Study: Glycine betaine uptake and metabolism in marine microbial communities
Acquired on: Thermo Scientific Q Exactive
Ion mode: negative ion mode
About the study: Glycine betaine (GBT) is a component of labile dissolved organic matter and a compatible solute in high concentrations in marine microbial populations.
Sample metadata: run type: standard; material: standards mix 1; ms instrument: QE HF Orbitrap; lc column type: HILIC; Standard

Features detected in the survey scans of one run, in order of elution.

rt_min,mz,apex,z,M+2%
7.66,89.0232,1.0e5,-,-
7.67,213.7835,2.2e5,-,-
7.67,215.7813,2.0e5,-,-
7.67,138.8743,1.7e5,-,-
7.67,138.0187,1.3e5,-,-
7.67,136.8766,1.3e5,-,-
7.67,96.0080,1.1e5,-,-
7.67,157.0116,8.9e4,-,-
7.69,216.7803,2.0e5,-,-
7.69,125.8989,1.7e5,-,-
7.69,99.0188,1.4e5,-,-
7.69,194.9053,1.4e5,-,-
7.69,211.7858,1.3e5,-,-
7.69,239.1063,9.9e4,-,-
7.70,212.7854,1.1e5,-,-
7.72,123.9010,2.8e5,-,-
7.72,214.7828,2.1e5,-,-
7.72,348.8697,1.9e5,-,-
7.72,63.9994,1.4e5,-,-
7.75,136.0506,4.9e5,-,-
7.75,131.0353,4.8e5,-,-
7.75,134.0350,3.9e5,-,-
7.75,283.1301,3.6e5,-,-
7.75,157.0510,3.5e5,-,-
7.75,177.0775,2.1e5,-,-
7.75,137.8908,1.9e5,-,-
7.75,121.0396,1.7e5,-,-
7.76,89.0232,1.2e5,-,-
7.78,60.9570,2.0e5,-,-
7.78,154.0866,8.9e4,-,-
7.79,61.0026,5.1e5,-,-
7.81,60.9822,6.4e5,-,-
7.81,148.0428,5.0e5,-,-
7.81,61.0270,2.5e5,-,-
7.81,210.9312,8.6e4,-,-
7.81,180.0522,8.2e4,-,-
7.82,165.0186,3.2e5,-,-
7.82,132.8992,2.1e5,-,-
7.82,139.0156,1.2e5,-,-
7.82,115.0390,1.0e5,-,-
7.82,155.0090,8.0e4,-,-
7.82,239.1064,7.8e4,-,-
7.85,227.8809,1.8e5,-,-
7.85,215.1286,1.4e5,-,-
7.85,88.0392,1.3e5,-,-
7.85,239.1400,9.9e4,-,-
7.87,114.9352,3.0e5,-,-
7.87,184.0853,2.5e5,-,-
7.87,72.0079,1.1e5,-,-
7.88,129.0911,1.2e5,-,-
7.90,63.9994,1.2e5,-,-
7.90,161.0450,8.5e4,-,-
7.90,125.8989,8.5e4,-,-
7.91,116.0706,2.3e5,-,-
7.91,61.0359,2.0e5,-,-
7.91,238.1277,1.0e5,-,-
7.93,178.0715,2.8e5,-,-
7.94,148.0428,3.5e5,-,-
7.94,152.0475,2.9e5,-,-
7.94,257.9392,2.5e5,-,-
7.94,122.0844,2.1e5,-,-
7.94,74.9607,1.1e5,-,-
7.94,137.9396,9.3e4,-,-
7.96,171.8307,5.2e5,-,-
7.96,239.1129,8.7e4,-,-
7.96,164.0710,8.2e4,-,-
7.96,141.0006,7.5e4,-,-
7.97,158.0614,2.5e5,-,-
7.97,176.8253,6.1e4,-,-
7.99,60.8696,4.9e5,-,-
7.99,173.8280,1.6e5,-,-
8.00,135.8938,4.3e5,-,-
8.00,329.1527,1.6e5,-,-
8.00,84.0443,1.1e5,-,-
8.00,120.0444,1.0e5,-,-
8.00,154.0445,8.2e4,-,-
8.00,96.0080,7.6e4,-,-
8.02,167.8360,7.8e5,-,-
8.02,98.0236,3.9e5,-,-
8.02,160.0584,1.1e5,-,-
8.02,90.9702,1.0e5,-,-
8.02,154.0866,8.2e4,-,-
8.03,273.1015,1.2e5,-,-
8.03,130.9563,1.1e5,-,-
8.03,152.0014,1.1e5,-,-
8.03,104.0342,1.0e5,-,-
8.03,100.9844,7.9e4,-,-
8.05,208.0612,2.0e5,-,-
8.05,267.0738,1.4e5,-,-
8.05,111.0552,1.2e5,-,-
8.05,105.0446,1.2e5,-,-
8.05,187.0970,9.5e4,-,-
8.05,173.0819,9.2e4,-,-
8.05,125.0346,7.7e4,-,-
8.06,170.8325,7.2e5,-,-
8.06,147.0483,5.4e5,-,-
8.06,168.8355,4.8e5,-,-
8.06,116.0342,4.6e5,-,-
8.06,164.0345,3.7e5,-,-
8.06,61.9983,1.5e5,-,-
8.08,61.0008,9.2e5,-,-
8.08,172.8295,3.9e5,-,-
8.08,174.8280,1.9e5,-,-
8.08,150.0664,1.2e5,-,-
8.08,134.0462,1.0e5,-,-
8.08,184.0194,8.9e4,-,-
8.10,109.0397,4.7e5,-,-
8.10,92.0243,3.3e5,-,-
8.10,74.0235,3.0e5,-,-
8.10,188.0922,2.9e5,-,-
8.10,68.0130,2.5e5,-,-
8.10,82.0286,2.3e5,-,-
8.10,136.0507,1.9e5,-,-
8.10,123.0553,1.8e5,-,-
8.10,81.0446,1.5e5,-,-
8.10,114.0185,1.1e5,-,-
8.10,107.0240,1.1e5,-,-
8.11,117.0182,1.6e5,-,-
8.11,112.9219,8.9e4,-,-
8.11,115.0027,5.9e4,-,-
8.13,100.0029,9.6e4,-,-
8.13,330.9194,7.5e4,-,-
8.13,130.9952,6.5e4,-,-
8.13,150.8857,6.4e4,-,-
8.14,152.9950,1.0e5,-,-
8.14,311.1690,8.0e4,-,-
8.14,72.0079,8.0e4,-,-
8.14,325.1849,7.8e4,-,-
8.14,298.0411,6.8e4,-,-
8.16,120.0557,2.6e5,-,-
8.16,118.0400,2.0e5,-,-
8.16,130.0400,1.9e5,-,-
8.16,157.0511,1.8e5,-,-
8.16,159.0666,1.8e5,-,-
8.16,171.0668,1.8e5,-,-
8.16,134.0350,1.6e5,-,-
8.16,175.0616,1.4e5,-,-
8.16,242.1036,1.3e5,-,-
8.17,107.0352,6.3e5,-,-
8.17,132.0557,4.5e5,-,-
8.17,151.0253,3.2e5,-,-
8.17,121.0509,2.0e5,-,-
8.17,65.0134,1.1e5,-,-
8.17,128.9982,1.1e5,-,-
8.17,96.0080,8.2e4,-,-
8.17,136.0703,7.3e4,-,-
8.19,134.0732,1.5e5,-,-
8.19,227.8793,1.4e5,-,-
8.19,172.0067,7.2e4,-,-
8.20,128.8911,7.6e5,-,-
8.20,208.9343,5.9e5,-,-
8.20,274.0621,2.6e5,-,-
8.20,276.0590,2.4e5,-,-
8.20,238.0852,1.8e5,-,-
8.20,169.0975,1.6e5,-,-
8.22,178.0633,1.2e5,-,-
8.23,60.9829,8.4e5,-,-
8.23,210.9313,2.7e5,-,-
8.23,96.9209,2.2e5,-,-
8.23,286.9121,1.9e5,-,-
8.23,242.0909,6.1e4,-,-
8.25,124.0506,9.8e4,-,-
8.26,246.0573,3.6e5,-,-
8.26,96.9763,9.1e4,-,-
8.28,60.9833,4.2e5,-,-
8.28,155.9103,2.2e5,-,-
8.28,240.0823,9.0e4,-,-
8.28,296.0441,7.0e4,-,-
8.28,239.1127,5.7e4,-,-
8.29,134.8640,6.4e5,-,-
8.29,288.9094,9.7e4,-,-
8.29,152.8829,5.6e4,-,-
8.32,148.0507,1.8e5,-,-
8.32,61.0367,1.1e5,-,-
8.32,148.8628,5.9e4,-,-
8.34,156.9969,1.2e5,-,-
8.35,136.8621,2.8e5,-,-
8.35,131.8889,1.9e5,-,-
8.35,74.9926,7.9e4,-,-
8.37,60.9831,7.0e5,-,-
8.37,60.9570,1.2e5,-,-
8.37,99.0076,7.0e4,-,-
8.38,145.0510,3.1e5,-,-
8.38,68.0130,2.0e5,-,-
8.38,157.9074,1.6e5,-,-
8.38,122.0349,1.1e5,-,-
8.38,100.0029,6.2e4,-,-
8.40,325.1846,6.6e4,-,-
8.40,150.8857,5.1e4,-,-
8.42,60.8695,3.2e5,-,-
8.43,133.8860,9.3e4,-,-
8.43,137.9395,6.2e4,-,-
8.45,187.0718,5.3e4,-,-
8.46,60.9794,2.1e5,-,-
8.46,61.0039,1.9e5,-,-
8.46,61.0042,1.8e5,-,-
8.46,136.0395,9.9e4,-,-
8.48,201.1127,1.0e5,-,-
8.48,65.0134,7.1e4,-,-
8.52,172.0164,6.9e4,-,-
8.52,198.9540,5.1e4,-,-
8.54,137.9396,6.9e4,-,-
8.54,172.0067,6.3e4,-,-
8.54,99.0076,4.9e4,-,-
8.54,209.9338,4.9e4,-,-
8.55,117.0182,1.5e5,-,-
8.55,248.0537,1.5e5,-,-
8.55,213.0728,7.7e4,-,-
8.55,222.9697,4.8e4,-,-
8.57,107.0352,7.0e5,-,-
8.57,132.0557,6.5e5,-,-
8.57,145.0510,3.4e5,-,-
8.57,130.0400,2.7e5,-,-
8.57,120.0556,2.6e5,-,-
8.57,131.0353,2.2e5,-,-
8.57,157.0511,1.9e5,-,-
8.57,133.0510,1.9e5,-,-
8.57,163.0616,1.9e5,-,-
8.57,134.0350,1.8e5,-,-
8.57,118.0400,1.7e5,-,-
8.57,159.0668,1.6e5,-,-
8.57,198.0780,1.4e5,-,-
8.57,141.0007,4.1e4,-,-
8.58,60.9827,4.9e5,-,-
8.61,259.9362,7.7e4,-,-
8.63,60.9794,8.9e4,-,-
8.65,227.8745,9.7e4,-,-
8.65,146.0238,6.1e4,-,-
8.66,114.9192,4.7e4,-,-
8.68,264.0879,1.2e5,-,-
8.69,61.0003,5.1e5,-,-
8.69,71.0126,9.8e4,-,-
8.69,137.0347,7.1e4,-,-
8.69,81.0445,5.8e4,-,-
8.69,130.9563,3.5e4,-,-
8.71,128.8996,7.2e4,-,-
8.72,264.1092,2.5e5,-,-
8.72,186.0181,8.3e4,-,-
8.72,193.0501,5.5e4,-,-
8.74,60.9667,9.3e5,-,-
8.74,150.0412,3.0e5,-,-
8.74,102.0549,1.4e5,-,-
8.74,196.0643,1.3e5,-,-
8.75,61.0165,6.7e5,-,-
8.75,60.8696,2.7e5,-,-
8.75,154.0865,4.7e4,-,-
8.77,116.9274,1.6e5,-,-
8.77,92.9588,1.1e5,-,-
8.77,99.9690,5.0e4,-,-
8.77,111.9258,3.9e4,-,-
8.79,152.9949,3.2e5,-,-
8.80,173.0815,1.0e5,-,-
8.80,227.8781,8.3e4,-,-
8.82,401.5583,1.0e5,-,-
8.82,96.9763,9.1e4,-,-
8.82,217.1079,8.4e4,-,-
8.82,130.0863,4.4e4,-,-
8.82,325.1845,4.2e4,-,-
8.82,222.9698,4.2e4,-,-
8.82,103.0390,4.1e4,-,-
8.82,286.8803,3.3e4,-,-
8.83,230.1033,1.3e5,-,-
8.83,146.0237,4.5e4,-,-
8.83,128.0091,4.4e4,-,-
8.83,318.9108,3.4e4,-,-
8.87,60.9826,4.0e5,-,-
8.87,185.0100,4.5e4,-,-
8.88,116.0342,4.7e4,-,-
8.90,301.9826,7.3e4,-,-
8.90,106.9216,5.5e4,-,-
8.91,148.8629,7.2e4,-,-
8.91,250.0487,4.6e4,-,-
8.94,142.9719,3.4e5,-,-
8.94,171.0658,3.1e5,-,-
8.94,127.0754,1.1e5,-,-
8.94,123.9483,1.0e5,-,-
8.94,250.9763,6.1e4,-,-
8.94,199.9698,6.0e4,-,-
8.94,141.0005,3.5e4,-,-
8.96,311.1689,4.9e4,-,-
8.96,127.9423,3.7e4,-,-
8.97,91.9655,4.1e4,-,-
8.97,198.9539,3.9e4,-,-
8.99,249.1246,6.5e4,-,-
8.99,289.0699,6.4e4,-,-
9.01,275.1043,1.9e5,-,-
9.01,60.8695,1.5e5,-,-
9.01,247.0607,4.0e4,-,-
9.01,172.0690,3.6e4,-,-
9.01,108.9008,3.5e4,-,-
9.01,157.0115,2.5e4,-,-
9.02,412.1479,8.5e4,-,-
9.02,462.9900,6.0e4,-,-
9.02,299.9855,5.3e4,-,-
9.04,72.9419,8.9e5,-,-
9.04,195.9756,3.5e5,-,-
9.04,87.9715,3.3e5,-,-
9.04,140.9749,3.2e5,-,-
9.04,193.9786,2.8e5,-,-
9.04,329.0913,2.8e5,-,-
9.04,74.9390,2.1e5,-,-
9.04,89.9685,1.9e5,-,-
9.04,197.9727,1.8e5,-,-
9.04,144.9691,1.2e5,-,-
9.04,125.9453,7.7e4,-,-
9.04,303.9798,7.5e4,-,-
9.04,246.9822,7.3e4,-,-
9.05,112.9845,2.8e5,-,-
9.05,110.9249,2.2e5,-,-
9.05,164.0710,1.1e5,-,-
9.05,126.9025,1.1e5,-,-
9.05,223.0741,3.2e4,-,-
9.07,187.0970,3.9e5,-,-
9.07,198.0780,1.3e5,-,-
9.07,111.0189,7.9e4,-,-
9.07,172.0276,6.9e4,-,-
9.08,128.0343,3.1e5,-,-
9.08,112.9220,1.8e5,-,-
9.10,134.8826,1.6e5,-,-
9.10,331.0885,1.3e5,-,-
9.10,191.0191,9.1e4,-,-
9.10,114.9192,4.9e4,-,-
9.11,60.8695,3.3e5,-,-
9.11,146.8659,2.1e5,-,-
9.11,144.8688,2.0e5,-,-
9.11,122.0349,1.4e5,-,-
9.11,164.8386,7.3e4,-,-
9.11,202.0730,6.6e4,-,-
9.11,239.1066,6.6e4,-,-
9.11,216.0987,6.4e4,-,-
9.11,150.0552,4.7e4,-,-
9.11,137.0347,4.4e4,-,-
9.13,116.0706,4.4e5,-,-
9.13,364.9892,1.3e5,-,-
9.13,199.0544,9.2e4,-,-
9.13,188.1003,5.9e4,-,-
9.15,343.0198,6.7e5,1,51
9.15,181.0612,2.9e5,-,-
9.15,286.9123,2.6e5,-,-
9.15,232.9246,1.6e5,-,-
9.15,263.0532,1.6e5,-,-
9.15,61.0268,1.5e5,-,-
9.15,288.9094,1.3e5,-,-
9.15,351.0606,1.2e5,-,-
9.15,179.0344,1.2e5,-,-
9.15,97.9720,1.0e5,-,-
9.15,71.0127,9.1e4,-,-
9.15,172.9573,7.6e4,-,-
9.15,403.0756,7.1e4,-,-
9.16,208.9343,9.4e5,-,-
9.16,243.0446,7.3e5,-,-
9.16,289.0324,3.7e5,-,-
9.16,157.9074,2.4e5,-,-
9.16,273.0554,2.1e5,-,-
9.16,65.0133,1.8e5,-,-
9.16,229.0651,1.6e5,-,-
9.16,65.9972,1.3e5,-,-
9.16,315.0967,1.2e5,-,-
9.16,110.0348,1.2e5,-,-
9.16,162.0664,8.6e4,-,-
9.16,124.0506,8.2e4,-,-
9.16,149.0449,7.9e4,-,-
9.16,193.0502,6.2e4,-,-
9.18,210.9312,3.8e5,-,-
9.18,237.1244,3.6e5,-,-
9.18,155.9103,2.9e5,-,-
9.18,134.0350,2.3e5,-,-
9.18,259.0397,1.7e5,-,-
9.18,137.0711,1.6e5,-,-
9.18,92.9588,1.2e5,-,-
9.18,211.9764,1.1e5,-,-
9.18,209.9340,9.5e4,-,-
9.18,168.0158,9.1e4,-,-
9.18,213.0728,9.1e4,-,-
9.18,96.0080,6.6e4,-,-
9.19,132.0557,9.0e5,-,-
9.19,145.0510,4.3e5,-,-
9.19,131.0354,3.9e5,-,-
9.19,130.0400,3.0e5,-,-
9.19,120.0556,2.8e5,-,-
9.19,133.0509,2.7e5,-,-
9.19,157.0511,2.4e5,-,-
9.19,148.0507,2.2e5,-,-
9.19,105.0447,2.1e5,-,-
9.19,159.0666,1.9e5,-,-
9.19,147.0668,1.8e5,-,-
9.19,255.0447,1.4e5,-,-
9.19,189.0770,1.1e5,-,-
9.19,130.9563,1.1e5,-,-
9.19,161.0451,9.6e4,-,-
9.19,173.0460,8.7e4,-,-
9.21,169.8332,8.3e5,-,-
9.21,168.8355,7.0e5,-,-
9.21,172.8294,7.0e5,-,-
9.21,167.8360,6.2e5,-,-
9.21,171.8306,3.8e5,-,-
9.21,87.0439,3.3e5,-,-
9.21,174.8280,3.2e5,-,-
9.21,112.9981,2.8e5,-,-
9.21,132.8993,1.9e5,-,-
